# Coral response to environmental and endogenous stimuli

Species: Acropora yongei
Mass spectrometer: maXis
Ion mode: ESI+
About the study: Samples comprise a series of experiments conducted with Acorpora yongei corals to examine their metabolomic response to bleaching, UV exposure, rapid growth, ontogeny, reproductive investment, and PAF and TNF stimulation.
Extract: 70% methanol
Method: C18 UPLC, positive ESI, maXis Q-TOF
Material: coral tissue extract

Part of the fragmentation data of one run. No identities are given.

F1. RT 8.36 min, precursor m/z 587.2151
101.0605; 1000
123.0425; 662
239.0620; 662
239.1821; 690
265.0992; 662
276.0886; 648
301.2137; 789
325.1780; 662
371.1934; 648
405.2169; 803
499.2111; 648
543.2258; 803
544.2722; 916
585.3669; 845

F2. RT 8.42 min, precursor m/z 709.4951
132.9660; 110
158.9653; 115
200.9561; 138
226.9542; 108
304.9050; 113
329.9579; 130
377.2406; 1000
377.6554; 133
378.2464; 396
430.9604; 113
455.2303; 123
473.3386; 113
487.2207; 110
575.1848; 115

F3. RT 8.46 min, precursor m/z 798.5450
109.0285; 109
145.0640; 93
158.9765; 75
184.0750; 1000
185.0748; 87
186.0837; 96
227.1432; 77
234.1369; 80
257.1900; 87
393.2366; 86
415.8828; 82
780.5490; 128
781.5599; 83
798.5513; 176

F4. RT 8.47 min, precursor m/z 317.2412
91.0537; 396
105.0703; 1000
109.1019; 466
117.0691; 450
119.0867; 735
121.1017; 877
129.0708; 421
131.0860; 944
133.1016; 903
135.1174; 444
145.1024; 624
147.1153; 562
159.1173; 509
161.1319; 394

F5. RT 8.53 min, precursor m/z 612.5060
171.0669; 420
177.0108; 513
181.0824; 471
195.1753; 437
200.9507; 1000
216.9285; 571
240.2338; 462
242.9776; 446
297.2101; 816
298.2101; 437
300.2603; 437
442.8421; 488
609.3530; 488
610.5059; 824

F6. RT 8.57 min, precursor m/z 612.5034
151.1425; 500
177.1607; 573
185.1208; 552
193.0842; 510
202.9581; 583
207.9977; 625
226.9529; 500
239.2402; 1000
257.2546; 542
276.9221; 562
297.2068; 990
298.9117; 583
301.1386; 594
487.3777; 573

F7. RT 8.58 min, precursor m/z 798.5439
149.1283; 99
158.9604; 88
175.9548; 89
184.0733; 1000
185.0777; 137
221.1302; 98
226.9447; 101
236.1565; 118
259.1765; 84
326.9851; 103
333.2489; 137
362.9342; 104
424.2884; 113
531.8856; 89

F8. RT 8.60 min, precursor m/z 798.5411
104.1099; 184
123.0818; 161
147.1249; 187
161.1329; 225
179.0941; 182
184.0722; 1000
226.9504; 268
243.9789; 210
266.1266; 161
333.2432; 248
357.8973; 167
457.8651; 167
708.7460; 176
796.5542; 161

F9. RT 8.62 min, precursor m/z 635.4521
145.0997; 184
161.1357; 311
175.0322; 191
222.0872; 214
226.9511; 1000
239.1756; 191
241.1618; 210
241.1892; 181
249.1637; 236
275.1664; 184
279.1210; 197
333.2421; 204
360.2588; 184
576.4445; 188

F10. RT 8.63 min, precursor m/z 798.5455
138.1185; 197
158.9629; 146
183.1171; 160
184.0729; 1000
185.0745; 261
333.2418; 205
334.2423; 188
335.2527; 157
349.2240; 155
362.9306; 174
385.2319; 228
436.3264; 152
762.5273; 180
798.5567; 191

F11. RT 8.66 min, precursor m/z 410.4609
127.1514; 608
138.9878; 703
154.9803; 784
158.9606; 595
170.9985; 690
179.0627; 568
186.2248; 784
187.2201; 540
230.9350; 595
240.2698; 690
242.2823; 1000
253.1475; 743
275.2064; 662
370.6645; 730

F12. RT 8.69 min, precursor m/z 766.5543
125.0025; 126
184.0739; 1000
185.0866; 165
200.9488; 76
221.1747; 71
226.9503; 163
266.1660; 78
288.9233; 112
362.9283; 155
365.2584; 78
403.2666; 104
407.3585; 76
482.3705; 110
766.5641; 149

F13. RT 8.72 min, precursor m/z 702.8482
226.9502; 1000
291.1594; 183
294.9332; 245
341.1932; 126
342.2675; 147
349.2541; 129
362.9256; 275
371.9337; 123
375.2803; 141
388.8521; 156
420.8595; 192
430.9091; 165
547.4245; 123
572.4431; 126

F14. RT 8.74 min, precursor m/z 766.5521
105.1096; 105
112.9574; 95
174.9349; 95
184.0746; 1000
185.0725; 93
226.9493; 182
242.9268; 92
333.9570; 105
356.9163; 90
362.9200; 87
373.2320; 90
387.2485; 87
416.8812; 102
432.3740; 113

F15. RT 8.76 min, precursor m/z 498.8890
139.0393; 122
158.9641; 233
218.0163; 113
226.9519; 1000
249.1450; 126
252.1319; 150
253.1125; 139
297.1358; 115
301.1147; 120
348.8785; 135
385.2343; 124
435.2466; 128
453.3084; 122
496.4932; 113

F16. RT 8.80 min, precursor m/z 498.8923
158.9659; 221
206.0923; 126
226.9521; 1000
227.9538; 74
269.1687; 80
294.9413; 128
313.2038; 65
378.2708; 80
386.1886; 97
409.2656; 69
463.1628; 78
496.3344; 76
497.2348; 82
497.2792; 84

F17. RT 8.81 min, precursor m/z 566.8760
158.9669; 125
226.9535; 1000
233.9177; 91
253.0970; 112
253.1477; 118
291.2481; 116
292.9712; 108
294.9289; 108
327.3352; 95
362.9286; 275
430.9151; 125
431.8121; 116
500.3239; 104
502.8689; 102

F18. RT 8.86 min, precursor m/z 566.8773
158.9639; 225
226.9500; 1000
230.9230; 98
246.9137; 119
249.9093; 98
261.0709; 138
284.9045; 122
300.2041; 188
313.2670; 111
419.2133; 106
465.2465; 108
516.8529; 185
527.0283; 151
564.3493; 119

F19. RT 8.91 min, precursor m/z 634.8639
144.1015; 122
158.9650; 260
167.0112; 119
226.9522; 1000
227.9591; 146
263.1998; 144
269.1937; 146
302.2202; 155
319.1937; 116
377.2713; 135
393.1522; 152
435.0504; 119
463.2937; 122
520.5496; 185

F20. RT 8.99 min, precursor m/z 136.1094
92.0470; 75
95.0738; 81
103.0530; 88
106.0652; 173
107.0715; 92
108.0788; 89
117.0531; 74
118.0694; 156
120.0806; 479
121.0900; 1000
122.0911; 214
132.0817; 76
134.0949; 188
136.1117; 369

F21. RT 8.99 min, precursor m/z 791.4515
158.9658; 321
184.0802; 777
226.9493; 561
244.9787; 398
336.9245; 462
430.9234; 591
465.2208; 526
515.2482; 538
607.5200; 351
729.4768; 550
730.4918; 620
733.5243; 345
788.5522; 1000
789.5801; 474

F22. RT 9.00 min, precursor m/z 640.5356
151.1502; 461
177.1651; 327
195.1735; 321
216.9265; 364
267.0537; 346
268.2715; 327
295.1054; 358
295.1871; 321
296.1936; 406
297.2057; 1000
298.2112; 364
354.2711; 333
506.2171; 333
638.5417; 503

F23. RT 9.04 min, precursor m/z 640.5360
109.1014; 198
127.9654; 183
167.1793; 163
195.1796; 330
213.1896; 183
267.2672; 361
268.2654; 226
297.2093; 1000
298.2078; 307
356.2902; 198
404.9215; 172
571.0601; 172
638.4993; 221
638.5402; 364

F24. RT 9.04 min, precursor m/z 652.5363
174.9407; 458
189.1590; 517
199.1074; 533
200.9500; 417
226.9509; 1000
228.9559; 475
265.0060; 392
291.1127; 425
295.1572; 575
310.8349; 467
336.9396; 408
354.2567; 458
371.1637; 408
583.8671; 384

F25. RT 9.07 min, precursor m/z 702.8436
47.9139; 175
158.9649; 373
173.0845; 178
226.9540; 1000
227.9601; 246
252.8789; 127
294.9439; 147
362.9341; 254
387.3357; 136
407.3598; 169
430.9125; 203
556.8955; 119
647.4929; 119
700.5771; 121

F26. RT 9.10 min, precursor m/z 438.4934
177.0898; 432
226.9605; 1000
237.1462; 608
242.2796; 567
266.3000; 486
267.2914; 730
270.3145; 783
308.1562; 540
363.3374; 459
370.1633; 932
395.2245; 675
419.0589; 703
432.9090; 473
436.2695; 567

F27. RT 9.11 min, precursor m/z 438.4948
145.1021; 80
183.1037; 76
186.2192; 113
216.9157; 70
235.1302; 79
242.2820; 79
243.2898; 76
243.9452; 97
248.8529; 70
271.3241; 74
286.2258; 70
352.2319; 71
436.3099; 70
438.4996; 1000

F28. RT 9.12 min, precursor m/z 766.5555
91.0042; 103
124.9994; 100
139.0674; 111
184.0742; 1000
185.0743; 142
286.9130; 109
294.9340; 111
369.2019; 118
430.9117; 140
492.8811; 162
498.9205; 135
553.3724; 107
632.4730; 149
709.5214; 153

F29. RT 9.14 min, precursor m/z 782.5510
158.9687; 135
184.0758; 1000
200.9586; 128
226.9530; 175
297.1335; 123
378.9048; 114
391.2549; 128
413.2661; 121
440.2991; 164
561.8525; 128
764.5509; 339
765.5705; 247
779.5399; 121
779.5823; 119

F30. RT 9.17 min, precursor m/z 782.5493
184.0761; 1000
200.9511; 117
226.9488; 119
242.9371; 134
285.9240; 119
294.9421; 139
310.9369; 129
315.1481; 131
336.9345; 129
394.8810; 170
423.2745; 129
616.5511; 126
693.7416; 134
764.5534; 304

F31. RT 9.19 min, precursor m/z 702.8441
158.9643; 221
200.9529; 131
226.9535; 1000
227.0053; 131
284.9114; 131
292.2849; 156
294.9410; 151
331.2065; 138
354.9045; 136
362.9281; 344
363.2803; 141
364.2938; 146
529.8192; 168
665.9438; 136

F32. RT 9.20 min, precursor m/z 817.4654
158.9690; 524
226.9522; 782
294.9397; 589
360.3327; 516
362.9353; 548
393.2912; 831
435.8496; 387
439.5052; 444
472.9061; 1000
473.9107; 379
489.3584; 395
558.9211; 403
573.2729; 411
743.4595; 468

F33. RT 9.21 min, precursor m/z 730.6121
158.9628; 137
200.9554; 62
226.9548; 156
365.2860; 64
372.8906; 67
388.4565; 68
393.2975; 1000
393.8251; 71
394.2983; 235
413.3381; 53
507.1760; 61
550.8625; 59
603.4655; 57
696.9625; 61

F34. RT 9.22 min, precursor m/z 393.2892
122.0619; 248
149.0251; 1000
150.0268; 160
167.0346; 208
184.0744; 189
184.8935; 173
191.0626; 182
191.1039; 145
227.0348; 170
257.0696; 135
281.1742; 613
282.1762; 135
283.1733; 135
393.2941; 271

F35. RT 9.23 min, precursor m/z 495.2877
90.9814; 212
158.9631; 1000
173.0814; 326
184.8935; 272
226.9478; 554
233.1204; 141
248.1125; 163
273.7883; 245
358.1617; 212
363.1430; 223
381.3045; 315
425.8232; 147
427.2535; 190
437.1458; 266

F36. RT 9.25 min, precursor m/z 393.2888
90.0973; 52
149.0257; 1000
150.0262; 145
151.0303; 115
161.0958; 153
168.9826; 109
195.0616; 90
258.1595; 150
262.8621; 52
337.2060; 123
363.3753; 93

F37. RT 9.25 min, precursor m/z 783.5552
184.0729; 98
226.9528; 95
267.1125; 48
359.2029; 47
393.2985; 1000
394.3010; 222
395.3033; 131
396.3211; 57
409.2771; 106
411.3055; 57
413.2653; 734
413.3375; 64
414.2727; 297
582.8889; 52

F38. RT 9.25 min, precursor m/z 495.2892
121.0945; 285
137.0590; 362
158.9674; 1000
224.9382; 500
225.1054; 292
226.9560; 769
226.9874; 354
235.1247; 469
249.1581; 292
297.0850; 385
321.1252; 415
365.1909; 385
367.0530; 315
392.2114; 469

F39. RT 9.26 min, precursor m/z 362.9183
104.9691; 467
119.0880; 385
149.0267; 410
158.9648; 1000
179.1082; 336
180.1405; 254
182.8941; 369
226.9514; 303
264.1381; 172
268.2260; 287
295.1603; 369
361.2312; 418

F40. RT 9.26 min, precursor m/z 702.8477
158.9636; 282
226.9521; 1000
228.9526; 133
294.9439; 284
329.2476; 129
332.2360; 120
362.8444; 225
378.9232; 129
389.2374; 122
393.2928; 234
393.3632; 133
413.2573; 135
438.4920; 129
494.7619; 124

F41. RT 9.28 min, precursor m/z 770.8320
158.9676; 156
184.0700; 153
185.0768; 242
201.9530; 196
213.0523; 142
226.9524; 1000
302.9027; 148
336.9275; 169
338.0938; 142
362.9249; 357
413.2670; 385
416.2109; 140
430.9180; 134
556.8610; 159

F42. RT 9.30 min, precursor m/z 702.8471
107.9646; 122
136.0073; 108
143.0712; 111
201.2292; 92
226.9512; 1000
294.9411; 162
337.1497; 87
350.2916; 92
362.9282; 160
393.2960; 130
430.9190; 129
439.8162; 101
443.2495; 92
454.8594; 92

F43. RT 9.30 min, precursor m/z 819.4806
191.1063; 940
200.9514; 776
226.9545; 910
243.9416; 895
385.1864; 970
412.9035; 940
479.1871; 851
501.3685; 821
518.2617; 821
519.2245; 910
543.2967; 1000
547.8422; 910
758.7990; 865
805.8523; 940

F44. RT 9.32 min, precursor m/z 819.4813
133.1013; 561
158.9665; 588
226.9571; 535
260.8940; 517
264.9276; 553
378.9047; 535
393.3034; 517
413.8840; 631
446.9130; 456
453.2282; 465
483.8658; 456
517.2833; 1000
543.3116; 553
549.1630; 553

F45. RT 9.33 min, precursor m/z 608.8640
107.9670; 157
171.1026; 134
197.0763; 142
200.9540; 1000
223.2100; 137
226.9445; 255
242.9332; 134
263.1264; 147
270.9803; 152
336.9283; 157
338.9473; 131
530.8406; 139
547.3968; 165
606.3918; 152

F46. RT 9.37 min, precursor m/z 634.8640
158.9636; 174
226.9526; 1000
228.9731; 120
258.1109; 131
277.1740; 109
285.0720; 109
294.9237; 127
294.9579; 163
295.1151; 114
297.1872; 112
357.1398; 109
362.9287; 116
364.9771; 114
391.8991; 133

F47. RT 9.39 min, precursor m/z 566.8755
137.0941; 95
158.9644; 446
176.9681; 127
184.0832; 101
226.9539; 1000
227.9482; 143
228.9588; 103
237.1433; 99
250.9301; 141
268.9438; 113
305.2497; 107
333.1293; 93
362.9319; 125
420.9231; 101

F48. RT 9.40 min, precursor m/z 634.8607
158.9635; 226
201.1598; 83
226.9526; 1000
228.9498; 73
263.1205; 70
275.8678; 92
280.9050; 69
294.9863; 73
307.1442; 69
362.9198; 107
434.8909; 86
454.8534; 76
550.4429; 74
615.3652; 69

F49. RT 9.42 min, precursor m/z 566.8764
90.9760; 94
158.9653; 384
162.9425; 86
226.9515; 1000
263.1333; 84
296.9410; 98
321.0896; 113
362.8521; 105
362.9298; 98
365.1150; 112
435.2850; 91
484.7995; 112
547.4071; 94
565.1918; 87

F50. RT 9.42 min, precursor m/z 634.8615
107.0860; 80
158.9664; 182
161.0175; 69
226.9531; 1000
227.9588; 123
232.9236; 76
251.1791; 74
294.9419; 105
352.9167; 76
362.8611; 69
362.9240; 159
434.8284; 80
481.2916; 76
598.8547; 76

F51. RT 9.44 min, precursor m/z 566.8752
90.9759; 125
158.9637; 587
226.9522; 1000
228.9508; 149
231.0562; 178
249.1642; 132
277.1977; 181
301.2257; 127
326.9104; 132
327.3351; 169
336.2453; 127
362.8517; 132
369.1643; 132
437.2923; 135

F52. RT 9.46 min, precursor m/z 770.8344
179.1107; 163
184.0760; 706
185.0772; 379
226.9539; 1000
294.9385; 320
295.9400; 183
362.9292; 549
363.8530; 183
413.2729; 196
416.8490; 190
430.9055; 288
437.1838; 199
550.4182; 183
768.7455; 173

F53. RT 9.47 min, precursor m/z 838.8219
146.9854; 166
158.9643; 205
174.0832; 186
226.9549; 606
294.9367; 270
308.9003; 225
352.9087; 202
362.9259; 541
366.2104; 212
407.2667; 169
423.2240; 182
430.9132; 1000
489.0628; 169
688.8626; 166

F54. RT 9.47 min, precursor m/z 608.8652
193.0846; 102
195.0586; 121
200.9526; 1000
213.9773; 135
216.9306; 132
226.9541; 204
235.1273; 119
239.9522; 119
243.9393; 104
255.2448; 111
270.9771; 104
309.1697; 106
336.9271; 260
379.2465; 124

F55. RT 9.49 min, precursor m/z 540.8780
159.1013; 114
173.1236; 114
184.0775; 96
195.1031; 126
200.9518; 1000
226.9483; 98
242.9427; 110
249.1799; 106
270.9182; 96
336.9280; 104
407.1705; 100
416.1141; 126
523.4843; 110
535.8276; 94

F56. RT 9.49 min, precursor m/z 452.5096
124.0446; 646
151.0352; 908
153.1287; 1000
158.9683; 754
159.1214; 769
208.1114; 754
228.2693; 646
230.9291; 492
305.1275; 754
315.1756; 677
319.0775; 523
387.1511; 693
414.2771; 508
416.2440; 693

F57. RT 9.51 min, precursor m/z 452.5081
158.9662; 682
189.0114; 834
216.9313; 1000
228.2670; 697
243.2909; 742
249.1178; 606
256.8539; 727
265.1391; 788
283.1311; 788
298.9202; 834
326.2459; 742
409.2465; 652
450.3279; 637
450.3575; 712

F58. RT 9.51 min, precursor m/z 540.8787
133.9803; 119
134.9992; 104
160.0017; 104
200.9547; 1000
226.9592; 139
234.1192; 111
270.9649; 119
336.9326; 121
369.2227; 106
387.0778; 130
394.3039; 119
399.1320; 111
507.8496; 145
510.3417; 117

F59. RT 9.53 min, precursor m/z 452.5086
181.9724; 672
200.9595; 879
228.2728; 707
242.2891; 620
301.0985; 983
315.1479; 638
339.1497; 1000
371.1676; 879
391.1524; 759
409.3387; 586
449.0446; 776
449.4369; 603
450.0699; 948
450.4542; 759

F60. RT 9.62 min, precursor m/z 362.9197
91.9805; 268
110.0569; 141
137.1002; 343
140.9603; 242
158.9629; 1000
178.0966; 278
232.2697; 162
240.0529; 202
242.0397; 258
304.1395; 202
347.1583; 298
361.2368; 323

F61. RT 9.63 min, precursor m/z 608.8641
158.9586; 134
191.1088; 120
200.9517; 1000
208.9438; 212
226.9486; 319
230.9280; 124
265.9673; 122
287.0065; 141
336.9268; 223
381.2978; 193
404.8988; 124
446.8981; 124
491.8550; 126
576.3712; 151

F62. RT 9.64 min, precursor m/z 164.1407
91.0534; 116
93.0680; 124
107.0710; 259
119.0717; 122
120.0811; 196
121.0842; 194
134.0968; 703
135.1039; 1000
136.1085; 189
146.0927; 128
147.1023; 155
148.1119; 255
149.1192; 729
164.1443; 204

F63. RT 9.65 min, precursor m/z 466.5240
107.9667; 378
129.9890; 362
187.0264; 370
189.1361; 488
197.9707; 433
242.2794; 1000
256.2977; 386
300.8725; 386
308.9205; 441
347.1812; 378
351.1863; 339
357.1338; 355
367.2461; 410
464.5182; 355

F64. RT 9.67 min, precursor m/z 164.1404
106.0660; 116
108.0803; 159
109.0866; 69
120.0819; 230
122.0983; 82
132.0794; 73
134.0963; 435
135.1046; 1000
136.1103; 117
147.0888; 100
148.1122; 444
149.1212; 296
150.1193; 167
164.1422; 85

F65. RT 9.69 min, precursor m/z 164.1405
120.0813; 288
121.0883; 101
122.0997; 84
132.0795; 100
133.0797; 78
134.0965; 630
135.1035; 1000
136.1075; 98
146.0914; 86
148.1146; 86
149.1214; 162
150.1293; 112
162.1078; 109
164.1440; 300

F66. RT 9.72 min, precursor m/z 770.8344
158.9622; 203
226.9525; 1000
265.9674; 112
270.9744; 97
362.8713; 106
362.9275; 449
363.9315; 205
430.9140; 443
432.8182; 127
466.5317; 97
472.9109; 110
540.8988; 105
646.8857; 99
706.4578; 103

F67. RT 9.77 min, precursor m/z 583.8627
158.9609; 1000
174.9325; 145
176.9387; 172
226.9523; 241
243.9417; 369
252.8849; 192
294.9414; 198
379.9137; 172
387.2295; 177
472.3045; 195
486.2286; 163
503.2929; 183
516.7852; 186
581.3604; 148

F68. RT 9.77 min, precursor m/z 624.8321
158.9658; 188
200.9562; 1000
203.0636; 212
216.9220; 539
226.9501; 457
239.1278; 198
276.9493; 212
294.9345; 177
310.9291; 198
336.9256; 389
352.9015; 314
398.2527; 215
479.1193; 184
537.3168; 181

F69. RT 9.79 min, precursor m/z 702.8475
158.9643; 207
226.9520; 1000
294.9363; 143
299.2010; 80
311.1496; 70
362.9259; 248
379.9284; 70
404.9068; 67
411.1834; 72
430.8399; 66
430.9178; 114
662.5775; 68
693.7333; 76
699.5237; 66

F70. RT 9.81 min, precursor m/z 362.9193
90.9794; 129
122.9805; 113
123.0826; 179
158.9644; 1000
159.9732; 110
215.0262; 127
226.7739; 116
226.9477; 168
231.0617; 132
247.0602; 132
253.1344; 127
273.1266; 116
286.2020; 118
303.1513; 127

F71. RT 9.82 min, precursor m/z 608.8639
200.9523; 1000
213.1161; 94
225.0719; 90
226.9523; 234
227.9593; 96
249.1637; 105
250.1573; 89
268.9380; 126
293.1150; 108
336.9332; 101
404.9169; 124
462.8361; 92
500.7545; 92
520.2462; 92

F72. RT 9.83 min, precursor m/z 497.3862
102.0898; 83
125.0600; 99
135.1184; 87
158.9644; 916
160.9698; 81
181.0850; 81
226.9513; 1000
227.9604; 92
322.1467; 81
343.1899; 89
352.8800; 98
416.8017; 77
437.2686; 80
494.5726; 153

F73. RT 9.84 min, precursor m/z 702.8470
135.0005; 76
158.9654; 80
226.8440; 89
226.9539; 1000
227.0035; 84
271.0730; 82
280.8886; 92
294.9383; 235
362.9298; 362
420.8665; 86
425.2833; 94
430.9189; 99
574.5520; 108
700.4097; 84

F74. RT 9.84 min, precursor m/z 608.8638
200.9524; 980
226.9562; 526
265.9648; 208
270.9799; 241
336.9258; 1000
337.9344; 141
360.9030; 155
364.2492; 147
381.2192; 139
404.9182; 435
407.1718; 177
441.3146; 169
472.9200; 172
474.4578; 136

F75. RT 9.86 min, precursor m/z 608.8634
135.0052; 172
140.0768; 97
200.9529; 1000
226.9518; 207
252.8732; 96
268.9607; 101
270.9801; 132
311.2917; 103
320.8587; 104
336.9305; 200
337.8542; 101
379.9111; 97
396.1638; 111
573.3414; 94

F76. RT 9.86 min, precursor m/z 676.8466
158.9665; 278
200.9524; 1000
226.9526; 262
268.9443; 184
271.9915; 181
285.1005; 188
301.2095; 191
336.9283; 562
337.9313; 184
378.9265; 297
430.8051; 175
472.8946; 350
489.4435; 200
621.8903; 191

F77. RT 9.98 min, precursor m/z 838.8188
226.9519; 1000
242.9301; 175
294.9365; 171
297.7332; 110
362.9268; 588
364.9318; 110
423.9202; 125
430.9136; 761
431.9261; 313
485.3568; 118
494.8540; 114
498.8957; 291
514.8727; 110
566.8942; 133

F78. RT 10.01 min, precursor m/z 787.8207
158.9649; 317
226.9525; 1000
243.9475; 307
310.9245; 301
362.9274; 370
378.9152; 176
381.9542; 329
401.9323; 176
437.8891; 185
447.9028; 251
666.8295; 176
673.5323; 172
728.4824; 216
785.6593; 235

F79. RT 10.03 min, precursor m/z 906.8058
226.9489; 432
310.9224; 163
336.9358; 147
362.9240; 548
430.9168; 1000
431.9271; 219
498.8979; 388
566.8903; 227
634.8834; 216
651.8755; 141
702.5273; 141
762.8155; 139
787.8568; 161
905.1074; 177

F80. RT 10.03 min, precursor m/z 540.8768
135.0044; 128
148.9806; 105
158.9581; 130
200.9543; 1000
216.9280; 99
225.8944; 114
226.9473; 161
267.0052; 117
270.9808; 128
275.1772; 103
303.0768; 123
390.8687; 117
480.3315; 117
540.8753; 119

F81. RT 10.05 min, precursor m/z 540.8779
129.9875; 103
158.9651; 243
162.9417; 106
200.9525; 1000
201.9561; 103
226.9571; 266
243.9353; 128
252.8841; 99
265.9577; 131
266.9680; 89
321.1200; 92
405.3197; 128
539.2953; 135
539.3340; 145

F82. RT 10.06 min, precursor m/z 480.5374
129.9966; 963
175.9545; 642
177.0545; 654
197.9761; 580
207.0639; 556
226.9496; 679
228.2654; 543
277.9392; 667
293.1503; 543
309.1301; 543
342.2149; 506
413.2674; 519
419.2360; 531
441.2864; 1000

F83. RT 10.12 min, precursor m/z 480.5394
140.9585; 883
174.9507; 736
184.9829; 853
189.0489; 633
214.2612; 853
254.2853; 839
285.7883; 721
347.2003; 662
406.1627; 647
407.2182; 883
413.2645; 706
421.1954; 662
441.3044; 1000
478.5253; 662

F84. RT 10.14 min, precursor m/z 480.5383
158.9633; 1000
163.0720; 887
207.0649; 774
242.2856; 758
254.8860; 774
271.3280; 919
343.2260; 806
360.2786; 677
367.1788; 823
392.3178; 758
451.2523; 726
460.3190; 855
461.4384; 774
478.3313; 709

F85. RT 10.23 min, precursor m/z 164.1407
107.0735; 128
120.0807; 243
121.0851; 133
121.1031; 85
134.0966; 450
135.1046; 1000
136.1081; 110
146.0958; 102
147.0809; 74
147.0948; 59
148.1110; 217
149.1188; 235
150.1234; 63
164.1422; 250

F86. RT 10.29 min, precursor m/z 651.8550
158.9749; 396
226.9511; 1000
242.9349; 206
243.9412; 402
250.9838; 177
294.9419; 337
321.1113; 177
378.9103; 190
404.9216; 177
407.2798; 186
482.7426; 235
583.8720; 196
584.8823; 206
649.4478; 255

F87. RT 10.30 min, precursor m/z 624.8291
158.9644; 338
193.0906; 174
200.9572; 463
216.9242; 177
216.9634; 204
217.9436; 195
226.9517; 1000
233.0697; 186
243.9447; 177
284.9320; 183
353.9272; 265
372.2458; 177
372.8757; 186
576.8722; 198

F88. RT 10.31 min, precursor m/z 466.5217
158.9639; 1000
181.0826; 466
205.0773; 427
214.2492; 427
226.9583; 699
228.9595; 699
242.2847; 534
243.9406; 554
255.1254; 446
329.2386; 621
377.2976; 437
420.8590; 398
421.2510; 456
464.2989; 563

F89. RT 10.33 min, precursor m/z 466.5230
107.9700; 539
116.0716; 472
129.9878; 1000
134.9983; 652
158.9840; 641
181.0826; 506
190.9538; 629
233.1127; 562
242.2865; 607
331.1860; 551
353.1684; 719
399.2001; 506
403.2383; 584
464.3247; 539

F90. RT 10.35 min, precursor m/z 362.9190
90.9773; 283
158.9659; 1000
160.9742; 204
161.0221; 199
193.0789; 212
226.9504; 199
230.0634; 217
231.1314; 230
240.0470; 195
242.0528; 190
249.1607; 239
297.2490; 199
315.1892; 199
361.2720; 204

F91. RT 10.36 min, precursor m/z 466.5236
129.9878; 579
153.0496; 750
158.9630; 750
214.2537; 605
227.9504; 789
229.0063; 618
231.1011; 631
242.2975; 802
263.1648; 1000
265.9714; 579
330.2359; 631
356.1909; 697
377.8328; 605
387.1740; 802
